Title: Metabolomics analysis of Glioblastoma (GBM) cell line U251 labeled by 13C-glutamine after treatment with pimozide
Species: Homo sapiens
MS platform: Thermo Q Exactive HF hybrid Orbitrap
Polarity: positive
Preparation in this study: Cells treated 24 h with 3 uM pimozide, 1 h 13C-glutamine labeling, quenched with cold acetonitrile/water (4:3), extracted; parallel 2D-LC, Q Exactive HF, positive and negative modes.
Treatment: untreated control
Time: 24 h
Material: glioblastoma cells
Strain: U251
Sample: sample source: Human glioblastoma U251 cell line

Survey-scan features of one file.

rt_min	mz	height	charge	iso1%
6.77	385.128	4.3e5	1	20
6.77	203.052	3.7e5	-	-
6.77	156.102	2.0e5	-	-
6.78	250.081	7.7e5	-	-
6.78	69.045	3.4e5	-	-
6.79	173.078	3.0e5	-	-
6.79	335.094	2.2e5	-	-
6.79	140.068	2.2e5	-	-
6.79	598.838	1.8e5	2	37
6.79	598.587	1.7e5	-	-
6.79	364.701	1.8e5	2	46
6.80	330.138	1.7e5	-	-
6.80	371.112	1.8e5	-	-
6.81	147.076	1.6e5	-	-
6.81	144.982	1.7e5	-	-
6.81	120.102	3.0e5	-	-
6.81	100.075	3.0e5	-	-
6.81	213.052	1.9e5	-	-
6.82	101.060	4.4e5	-	-
6.82	343.114	3.1e5	1	17
6.82	285.109	1.7e5	-	-
6.82	417.151	1.5e5	-	-
6.82	359.147	1.5e5	-	-
6.82	329.135	1.5e5	-	-
6.82	339.120	1.4e5	-	-
6.82	401.156	3.4e5	1	19
6.82	327.120	2.7e5	1	21
6.82	373.125	2.3e5	-	-
6.82	269.078	2.0e5	-	-
6.82	419.166	1.8e5	-	-
6.82	375.141	1.7e5	-	-
6.82	475.192	1.5e5	-	-
6.83	266.055	4.5e5	-	-
6.83	152.022	4.4e5	-	-
6.83	156.042	2.5e5	-	-
6.83	178.992	2.3e5	-	-
6.83	80.948	7.8e5	-	-
6.83	216.922	2.3e5	-	-
6.83	240.126	1.4e5	-	-
6.83	180.105	7.7e5	-	-
6.83	230.938	4.2e5	-	-
6.83	360.750	2.2e5	2	43
6.83	244.953	1.8e5	-	-
6.83	183.006	1.5e5	-	-
6.83	246.912	3.9e5	-	-
6.83	232.896	2.5e5	-	-
6.83	248.909	2.0e5	-	-
6.83	190.129	1.8e5	-	-
6.84	309.137	9.8e5	1	18
6.84	96.922	5.8e5	-	-
6.84	325.132	4.8e5	1	24
6.84	181.033	3.4e5	-	-
6.84	98.919	2.0e5	-	-
6.84	262.885	1.9e5	-	-
6.84	188.074	1.8e5	-	-
6.84	179.035	6.7e5	-	-
6.84	112.895	6.3e5	-	-
6.84	247.165	4.2e5	-	-
6.84	234.916	3.3e5	-	-
6.84	454.853	3.3e5	-	-
6.84	372.849	2.8e5	-	-
6.84	536.856	2.6e5	-	-
6.84	290.846	2.6e5	-	-
6.84	440.876	2.6e5	-	-
6.84	114.893	2.5e5	-	-
6.84	304.902	2.4e5	-	-
6.84	207.988	2.4e5	-	-
6.84	440.837	2.2e5	-	-
6.84	508.864	1.9e5	-	-
6.84	454.892	1.8e5	-	-
6.84	426.862	1.7e5	-	-
6.84	604.840	1.7e5	-	-
6.84	156.076	1.1e6	-	-
6.84	302.904	1.1e6	-	-
6.84	424.863	9.8e5	-	-
6.84	506.866	9.3e5	-	-
6.84	452.895	9.3e5	-	-
6.84	520.882	8.7e5	-	-
6.84	220.901	8.4e5	-	-
6.84	300.945	7.9e5	-	-
6.84	206.886	6.6e5	-	-
6.84	108.948	6.5e5	-	-
6.84	492.850	6.0e5	-	-
6.84	588.867	5.9e5	-	-
6.84	192.910	5.8e5	-	-
6.84	290.886	5.7e5	-	-
6.84	384.907	5.7e5	-	-
6.84	534.898	5.2e5	-	-
6.84	276.871	4.6e5	-	-
6.84	574.851	4.3e5	-	-
6.84	342.859	4.2e5	-	-
6.84	382.949	3.9e5	-	-
6.84	602.884	3.6e5	-	-
6.84	670.870	3.6e5	-	-
6.84	466.910	3.6e5	-	-
6.84	163.098	3.4e5	-	-
6.84	522.840	3.4e5	-	-
6.84	656.852	3.4e5	-	-
6.84	358.874	3.1e5	-	-
6.84	372.889	2.9e5	-	-
6.84	139.098	2.8e5	-	-
6.84	642.836	2.3e5	-	-
6.84	522.882	2.3e5	-	-
6.84	462.860	2.2e5	-	-
6.84	410.847	2.2e5	-	-
6.84	560.836	2.1e5	-	-
6.84	738.856	1.9e5	-	-
6.84	222.899	1.8e5	-	-
6.84	736.898	1.8e5	-	-
6.84	612.848	1.7e5	-	-
6.84	65.244	1.6e5	-	-
6.84	452.930	1.5e5	-	-
6.84	572.894	1.2e6	-	-
6.84	326.886	1.1e6	-	-
6.84	476.876	1.1e6	-	-
6.84	450.936	9.6e5	-	-
6.84	640.880	7.3e5	-	-
6.84	394.873	5.1e5	-	-
6.84	140.082	4.1e5	-	-
6.84	600.925	3.9e5	-	-
6.84	544.865	3.8e5	-	-
6.84	532.940	3.7e5	-	-
6.84	668.911	3.6e5	-	-
6.84	694.849	3.1e5	-	-
6.84	520.923	2.6e5	-	-
6.84	260.002	2.1e5	-	-
6.85	586.910	1.0e6	-	-
6.85	378.899	9.5e5	-	-
6.85	584.953	9.0e5	-	-
6.85	558.878	8.6e5	-	-
6.85	652.938	7.2e5	-	-
6.85	654.896	6.8e5	-	-
6.85	706.909	6.1e5	-	-
6.85	528.890	5.7e5	-	-
6.85	720.923	4.6e5	-	-
6.85	626.863	4.5e5	-	-
6.85	448.978	4.0e5	-	-
6.85	708.865	4.0e5	-	-
6.85	446.887	3.3e5	-	-
6.85	678.876	3.1e5	-	-
6.85	176.936	2.8e5	-	-
6.85	666.953	2.6e5	-	-
6.85	790.869	2.4e5	-	-
6.85	788.910	2.0e5	-	-
6.85	69.231	1.7e5	-	-
6.85	624.906	1.1e6	-	-
6.85	516.966	9.2e5	-	-
6.85	636.964	8.6e5	-	-
6.85	610.891	7.3e5	-	-
6.85	127.123	6.3e5	-	-
6.85	690.934	6.2e5	-	-
6.85	692.892	6.1e5	-	-
6.85	704.949	5.8e5	-	-
6.85	774.896	4.8e5	-	-
6.85	582.993	4.1e5	-	-
6.85	650.980	4.1e5	-	-
6.85	270.001	3.5e5	-	-
6.85	419.991	3.4e5	-	-
6.85	430.913	3.3e5	-	-
6.85	555.965	3.2e5	-	-
6.85	596.877	3.1e5	-	-
6.85	760.879	2.8e5	-	-
6.85	377.945	2.8e5	-	-
6.85	662.904	2.8e5	-	-
6.85	78.403	2.3e5	-	-
6.85	62.189	1.4e5	-	-
6.85	61.955	1.4e5	-	-
6.85	598.969	1.4e5	-	-
6.85	487.979	4.7e5	-	-
6.85	459.947	4.1e5	-	-
6.85	541.951	3.1e5	-	-
6.85	772.936	2.8e5	-	-
6.85	758.920	3.2e5	-	-
6.85	580.902	2.3e5	-	-
6.86	191.125	2.5e5	-	-
6.86	266.055	3.3e5	-	-
6.86	401.156	2.2e5	-	-
6.86	171.172	1.9e5	-	-
6.86	147.162	1.7e5	-	-
6.87	228.099	9.8e5	-	-
6.87	114.066	4.0e5	-	-
6.87	152.022	3.0e5	-	-
6.87	361.125	2.8e5	-	-
6.87	155.055	1.8e5	-	-
6.87	343.114	1.7e5	-	-
6.87	172.030	4.6e5	-	-
6.87	287.089	4.0e5	-	-
6.87	263.146	2.1e5	-	-
6.87	327.120	1.7e5	-	-
6.87	153.063	1.7e5	-	-
6.87	192.014	1.2e6	-	-
6.87	133.074	1.1e6	-	-
6.87	250.081	9.7e5	-	-
6.87	326.030	4.7e5	-	-
6.87	312.015	4.0e5	-	-
6.87	394.017	2.0e5	-	-
6.87	340.046	2.0e5	-	-
6.87	307.110	2.0e5	-	-
6.87	357.130	1.6e5	-	-
6.87	283.094	1.6e5	-	-
